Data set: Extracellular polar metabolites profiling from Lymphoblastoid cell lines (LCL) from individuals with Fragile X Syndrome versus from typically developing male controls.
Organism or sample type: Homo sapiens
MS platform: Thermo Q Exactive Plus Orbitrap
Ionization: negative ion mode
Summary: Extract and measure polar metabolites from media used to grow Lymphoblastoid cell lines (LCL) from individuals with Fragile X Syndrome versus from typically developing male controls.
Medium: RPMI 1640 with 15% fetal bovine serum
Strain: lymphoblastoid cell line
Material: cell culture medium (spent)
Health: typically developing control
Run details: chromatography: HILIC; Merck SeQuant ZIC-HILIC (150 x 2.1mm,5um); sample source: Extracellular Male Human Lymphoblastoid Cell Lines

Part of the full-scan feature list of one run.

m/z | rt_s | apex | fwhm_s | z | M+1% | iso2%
106.040 | 8 | 6.5e6 | 4 | - | - | -
105.045 | 15 | 9.4e5 | 29 | - | - | -
106.040 | 17 | 1.4e7 | 15 | - | - | -
109.039 | 17 | 2.5e6 | 15 | - | - | -
106.040 | 27 | 9.8e6 | 6 | - | - | -
80.964 | 30 | 6.2e5 | 54 | - | - | -
109.039 | 33 | 2.4e6 | 12 | - | - | -
107.043 | 34 | 6.5e5 | 10 | - | - | -
105.045 | 45 | 8.7e5 | 7 | - | - | -
92.024 | 53 | 1.0e6 | 54 | 1 | 5 | -
121.051 | 53 | 9.6e5 | 42 | - | - | -
134.035 | 53 | 8.6e5 | 13 | - | - | -
105.045 | 53 | 8.1e5 | 25 | - | - | -
90.008 | 53 | 7.1e5 | 20 | - | - | -
107.043 | 53 | 6.3e5 | 15 | - | - | -
93.033 | 67 | 7.5e5 | 74 | - | - | -
106.040 | 68 | 1.1e7 | 15 | - | - | -
121.051 | 78 | 1.1e6 | 23 | - | - | -
80.964 | 78 | 6.0e5 | 22 | - | - | -
134.035 | 80 | 1.1e6 | 58 | - | - | -
90.008 | 80 | 7.6e5 | 28 | - | - | -
83.024 | 81 | 3.1e6 | 31 | - | - | -
109.039 | 81 | 2.4e6 | 41 | - | - | -
91.029 | 81 | 1.7e6 | 77 | - | - | -
92.024 | 81 | 1.0e6 | 22 | - | - | -
105.045 | 81 | 8.7e5 | 9 | - | - | -
123.055 | 81 | 7.4e5 | 64 | 1 | 7 | 6
82.028 | 83 | 1.1e6 | 93 | - | - | -
99.019 | 83 | 5.2e5 | 228 | - | - | -
109.039 | 86 | 2.0e6 | 9 | - | - | -
105.045 | 94 | 8.6e5 | 7 | - | - | -
106.040 | 103 | 8.9e6 | 7 | - | - | -
146.965 | 103 | 8.3e5 | 15 | - | - | -
80.964 | 105 | 5.6e5 | 10 | - | - | -
109.039 | 110 | 2.3e6 | 23 | - | - | -
105.045 | 110 | 8.3e5 | 13 | - | - | -
273.127 | 111 | 5.1e6 | 9 | 2 | 28 | -
92.024 | 112 | 7.8e5 | 9 | - | - | -
259.111 | 112 | 5.5e5 | 8 | 2 | 23 | -
473.282 | 114 | 1.0e6 | 9 | 1 | 29 | 6
